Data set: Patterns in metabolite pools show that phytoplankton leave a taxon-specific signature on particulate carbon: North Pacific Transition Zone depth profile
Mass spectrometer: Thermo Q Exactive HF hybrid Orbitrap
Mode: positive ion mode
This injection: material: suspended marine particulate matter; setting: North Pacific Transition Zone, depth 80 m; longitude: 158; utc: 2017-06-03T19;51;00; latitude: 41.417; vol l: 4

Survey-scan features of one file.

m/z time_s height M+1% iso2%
143.082 496 2.2e6 - -
97.076 499 4.3e5 - -
129.102 500 3.3e5 - -
176.092 500 3.1e5 10 -
171.113 501 5.0e6 9 -
162.112 501 2.8e6 8 -
153.060 503 2.6e5 14 -
88.076 504 4.3e5 - -
152.057 507 4.8e6 - -
126.137 508 6.9e5 6 -
106.087 508 6.6e5 - -
148.097 511 1.5e6 7 -
168.069 511 3.5e5 11 -
312.888 511 4.6e5 - -
310.890 511 4.5e5 - -
121.032 515 2.2e6 - -
283.906 515 6.3e5 16 63
114.987 515 5.9e5 - -
116.985 515 5.7e5 - -
236.149 515 3.9e5 11 -
607.742 515 3.5e5 - -
397.757 515 2.9e5 - -
605.744 516 4.6e5 - -
165.058 516 4.4e5 - -
173.092 516 4.2e5 8 -
603.746 516 3.6e5 - -
281.909 516 3.2e5 - -
508.792 516 2.8e5 - -
160.097 520 2.8e6 9 -
180.102 521 2.0e6 11 -
143.081 522 4.5e6 6 -
225.982 522 1.6e6 - -
227.980 523 1.8e6 11 12
166.086 523 9.4e5 10 -
194.085 530 6.1e5 - -
198.124 533 7.8e5 10 -
144.982 537 8.3e6 4 43
233.915 537 1.6e6 6 90
237.911 537 3.4e5 - -
151.035 538 6.1e5 - -
123.040 541 7.4e6 12 13
353.936 541 1.9e6 4 47
165.067 541 1.1e6 - -
139.018 541 6.4e5 6 -
296.046 541 2.6e5 - -
155.081 541 3.1e7 8 -
164.067 541 1.0e7 3 15
116.071 541 2.9e6 5 -
141.051 541 1.1e6 4 -
275.091 541 5.1e5 19 16
114.092 541 4.3e5 - -
130.159 541 3.6e5 - -
181.031 541 3.4e5 - -
187.144 542 2.6e5 - -
121.102 544 4.0e5 - -
70.066 544 2.9e5 - -
123.115 545 6.5e6 5 -
122.108 545 1.6e6 - -
312.041 545 1.0e6 - -
77.110 545 4.0e5 - -
273.148 545 3.6e5 12 -
373.094 545 2.6e5 - -
124.044 546 3.1e5 - -
125.107 546 2.6e5 - -
129.102 550 4.7e5 - -
158.118 550 3.2e5 11 -
87.092 550 3.0e5 - -
102.067 550 2.7e5 - -
61.040 551 1.3e6 - -
250.988 551 6.5e6 2 -
143.082 555 2.5e6 7 -
166.046 555 4.7e5 - -
231.134 555 2.8e5 14 -
139.050 563 1.1e6 7 -
194.118 565 6.0e5 - -
152.071 566 5.5e5 12 -
122.108 569 2.6e5 - -
166.086 582 7.8e5 - -
125.071 585 4.3e5 - -
132.102 587 4.1e7 6 -
182.081 587 2.8e5 - -
95.044 588 4.0e5 - -
102.128 592 3.8e6 7 -
160.097 592 4.7e5 - -
146.118 593 3.4e6 8 -
190.144 600 3.7e5 11 -
84.064 601 4.0e5 - -
162.112 603 3.1e6 8 -
259.084 603 8.9e5 12 -
135.047 605 5.0e7 5 5
136.047 605 3.9e5 - -
160.133 605 3.0e5 - -
95.044 606 4.5e5 - -
146.118 607 7.0e6 8 -
129.066 608 3.5e6 6 -
61.040 610 3.5e5 - -
178.123 611 9.5e5 11 -
87.092 611 9.5e5 - -
111.092 611 7.6e5 - -
155.081 611 5.2e5 - -
126.103 611 4.1e5 - -
236.149 614 5.6e5 14 -
135.047 617 1.0e7 6 -
132.102 617 4.3e6 7 -
87.092 617 4.3e6 - -
101.071 617 2.2e6 - -
155.081 617 1.0e6 - -
90.092 617 8.9e5 - -
111.092 617 6.8e5 - -
95.061 617 6.8e5 - -
85.077 617 6.4e5 - -
126.103 617 5.4e5 - -
103.087 617 5.3e5 - -
102.067 617 3.8e5 - -
138.055 617 3.4e5 - -
89.071 617 2.8e5 - -
75.056 617 2.6e5 - -
104.071 619 1.0e6 4 -
212.095 620 5.7e7 8 1
193.089 622 3.9e5 14 -
90.092 627 4.6e5 - -
148.106 630 1.2e6 11 -
165.132 631 3.0e5 - -
88.113 632 8.6e6 6 -
176.128 638 5.7e6 9 -
87.092 640 7.0e5 - -
132.102 640 6.3e5 - -
135.047 640 5.6e5 - -
111.092 640 4.7e5 - -
84.081 641 6.1e5 - -
552.559 642 2.6e5 - -
102.128 646 4.3e5 - -
175.108 647 4.6e5 - -
312.547 647 3.1e5 - -
252.144 649 8.0e5 12 -
336.053 651 1.4e6 - -
550.063 651 1.2e6 - -
365.550 651 3.6e5 - -
713.066 652 1.9e7 15 80
711.069 652 1.6e7 17 -
717.061 652 8.2e6 9 41
709.073 652 7.7e6 15 -
338.050 652 2.9e6 - -
552.060 652 2.8e6 - -
553.059 652 2.8e6 - -
340.047 652 2.3e6 - -
554.057 652 2.3e6 58 35
551.062 652 2.1e6 - -
179.040 652 1.9e6 - -
707.076 652 1.8e6 11 -
448.051 652 9.9e5 15 37
874.073 652 9.7e5 76 65
873.075 652 9.7e5 - -
605.063 652 9.2e5 - -
342.044 652 8.7e5 - -
872.076 652 8.5e5 - -
607.060 652 8.3e5 58 -
285.047 652 7.8e5 - -
606.062 652 7.7e5 - -
391.053 652 7.4e5 - -
497.060 652 7.2e5 - -
501.054 652 7.1e5 - -
418.553 652 5.9e5 - -
419.552 652 5.8e5 - -
871.078 652 5.7e5 - -
339.048 652 5.4e5 - -
287.044 652 5.3e5 - -
445.055 652 5.2e5 - -
442.059 652 4.6e5 - -
417.555 652 4.5e5 - -
420.550 652 4.5e5 - -
604.064 652 4.1e5 - -
557.053 652 3.5e5 - -
870.080 652 3.4e5 - -
549.065 652 3.2e5 - -
389.056 652 3.2e5 - -
713.566 652 3.1e5 - -
658.066 652 3.0e5 - -
723.052 652 2.9e5 - -
364.552 652 2.9e5 - -
337.051 652 2.8e5 - -
553.558 652 2.7e5 - -
74.097 652 3.9e6 4 -
104.107 653 1.8e7 5 -
116.118 653 2.5e6 4 -
101.108 653 9.8e5 - -
87.092 653 8.5e5 - -
186.160 653 6.7e5 - -
130.098 653 6.6e5 - -
115.123 653 4.6e5 - -
144.113 653 3.3e5 - -
126.103 653 3.2e5 - -
73.077 654 9.7e5 - -
85.077 654 6.8e5 - -
99.092 654 5.1e5 - -
128.118 654 4.6e5 - -
103.087 654 3.9e5 - -
151.087 654 2.9e5 - -
194.010 655 7.7e6 10 80
114.559 655 1.7e6 - -
60.064 655 1.5e6 - -
198.004 655 1.4e6 - -
205.986 655 1.2e6 12 106
289.929 655 1.1e6 24 57
95.044 655 1.1e6 - -
71.061 655 9.8e5 - -
166.957 655 6.8e5 12 38
181.986 655 6.4e5 14 -
219.960 655 6.1e5 11 61
287.932 655 6.1e5 26 -
209.981 655 4.9e5 8 20
60.058 655 4.7e5 - -
217.963 655 4.3e5 - -
86.072 655 4.0e5 - -
73.532 655 2.9e5 - -
152.983 656 1.5e6 11 77
198.010 656 1.4e6 8 34
183.983 656 7.3e5 13 43
164.960 656 6.1e5 13 -
170.994 656 5.5e5 12 83
156.984 656 4.6e5 - -
170.010 656 4.4e5 11 80
103.051 656 2.9e5 - -
156.978 656 2.9e5 - -
104.082 657 3.4e5 - -
209.987 658 2.9e5 - -
179.074 659 4.9e5 9 -
444.056 663 1.3e6 - -
499.057 663 8.5e5 - -
877.069 663 3.9e5 - -
311.548 663 3.5e5 - -
503.051 663 3.3e5 - -
660.063 663 2.9e5 - -
177.043 663 1.9e6 - -
446.053 663 1.8e6 22 -
721.055 663 1.1e6 - -
393.050 663 7.7e5 - -
181.038 663 6.3e5 - -
283.050 663 4.8e5 - -
609.057 663 4.3e5 40 29
395.047 663 4.0e5 - -
603.066 663 3.0e5 - -
366.549 663 2.6e5 - -
132.077 667 4.9e6 5 1
93.074 667 6.6e5 - -
99.056 667 2.6e5 - -
157.074 668 1.1e6 7 16
159.017 668 4.9e5 - -
257.989 668 4.4e5 26 98
111.069 668 2.9e5 - -
184.030 669 5.8e6 3 -
141.006 669 1.8e6 - -
126.022 669 6.1e5 - -
198.997 669 5.9e5 20 60
242.021 669 4.1e5 20 18
62.061 670 1.6e7 3 -
82.014 670 5.9e5 - -
258.110 671 1.2e6 10 -
182.033 672 1.3e7 10 -
218.139 672 1.5e6 11 -
186.028 672 5.5e5 9 -
90.092 672 5.3e5 - -
63.064 672 4.4e5 - -
88.076 672 2.7e5 - -
240.023 673 8.3e5 - -
104.071 673 4.5e5 - -
185.031 674 3.6e5 - -
82.014 674 7.6e5 - -
143.004 675 8.7e5 9 -
312.041 675 6.5e5 - -
97.992 675 5.1e5 - -
192.062 682 7.2e5 - -
84.081 683 6.6e5 - -
209.048 683 3.4e5 8 -
104.071 684 5.2e5 - -
147.076 685 1.1e6 6 -
130.050 685 7.3e5 5 -
171.113 689 1.6e6 - -
99.056 689 3.8e5 - -
132.102 690 4.0e5 - -
61.040 691 1.1e6 - -
126.066 693 4.2e5 - -
132.102 693 4.2e5 - -
275.091 694 3.3e5 20 -
126.066 696 4.3e5 - -
333.129 696 2.6e5 16 -
95.061 697 3.1e6 - -
372.190 699 1.5e6 - -
377.133 699 4.0e5 13 -
88.113 699 3.7e5 - -
212.095 700 2.0e7 7 -
90.055 706 5.4e5 - -
82.014 707 7.8e5 - -
97.992 707 5.2e5 - -
104.071 708 7.9e5 7 -
102.128 711 1.8e6 7 -
111.056 711 3.3e5 - -
126.066 712 4.0e5 - -
118.061 717 2.8e5 - -
124.087 718 8.5e5 - -
148.060 718 4.1e5 - -
101.071 721 5.2e5 - -
87.092 721 3.7e5 - -
194.010 721 2.8e5 - -
99.056 722 3.5e5 - -
97.992 723 5.8e5 - -
61.040 724 1.1e6 - -
104.071 731 4.5e5 - -
353.055 733 1.4e6 11 -
64.016 737 3.0e5 - -
97.992 740 6.3e5 - -
88.113 744 3.3e6 5 -
84.045 745 3.0e5 - -
148.060 746 2.5e6 7 -
130.050 746 5.6e5 6 -
165.064 747 2.7e5 - -
372.190 749 3.7e5 - -
418.160 750 4.0e5 18 14
184.073 750 2.9e5 - -
104.071 755 4.1e5 - -
175.083 756 4.4e5 - -
101.071 762 3.0e5 - -
226.021 763 2.8e5 - -
87.092 769 1.8e7 - -
101.071 769 7.8e6 - -
126.103 769 3.6e6 - -
111.092 769 3.2e6 - -
112.087 769 2.6e6 5 -
74.097 769 2.5e6 - -
85.077 769 2.4e6 - -
102.067 769 2.0e6 - -
124.087 769 1.9e6 6 -
98.072 769 1.9e6 - -
151.035 769 1.9e6 - -
129.102 769 1.7e6 - -
103.087 769 1.7e6 - -
117.066 769 1.4e6 - -
97.076 769 1.4e6 - -
89.071 769 1.2e6 - -
90.092 769 1.1e6 5 -
268.014 769 1.0e6 - -
142.098 769 9.5e5 - -
127.087 769 9.5e5 - -
113.071 769 9.4e5 - -
128.082 769 8.8e5 - -
75.056 769 8.8e5 - -
99.056 769 8.3e5 - -
140.082 769 8.2e5 - -
117.103 769 7.9e5 - -
126.066 769 7.8e5 - -
113.108 769 7.4e5 - -
186.124 769 7.2e5 9 -
116.082 769 6.6e5 - -
132.102 769 6.5e5 - -
104.071 769 6.4e5 - -
131.082 769 5.8e5 - -
99.092 769 5.7e5 - -
154.098 769 5.6e5 - -
168.113 769 5.0e5 - -
122.072 769 4.5e5 - -
111.056 769 4.5e5 - -
138.103 769 4.5e5 - -
84.056 769 4.4e5 - -
76.076 769 4.4e5 - -
129.066 769 4.0e5 - -
70.066 769 3.9e5 - -
125.082 769 3.7e5 - -
100.051 769 3.7e5 - -
165.114 769 3.6e5 - -
194.010 769 3.6e5 - -
131.118 769 3.5e5 - -
151.098 769 3.4e5 - -
143.082 769 3.4e5 - -
166.098 769 3.1e5 - -
136.087 769 3.1e5 - -
140.118 769 2.9e5 - -
86.061 769 2.9e5 - -
106.087 769 2.9e5 - -
118.123 769 2.8e5 - -
103.051 769 2.7e5 - -
72.081 769 2.7e5 - -
150.103 769 2.6e5 - -
105.066 769 2.6e5 - -
104.107 769 2.6e5 - -
167.093 769 2.6e5 - -
437.997 772 2.8e5 - -
123.040 783 4.2e7 4 14
118.086 783 1.4e7 - -
87.092 783 1.4e7 - -
101.071 783 5.8e6 - -
124.041 783 5.2e6 - -
126.103 783 3.1e6 - -
74.097 783 2.6e6 5 -
111.092 783 2.6e6 - -
98.072 783 1.8e6 - -
103.087 783 1.6e6 - -
97.077 783 1.4e6 - -
82.014 783 1.4e6 3 -
102.067 783 1.4e6 - -
129.102 783 1.3e6 - -
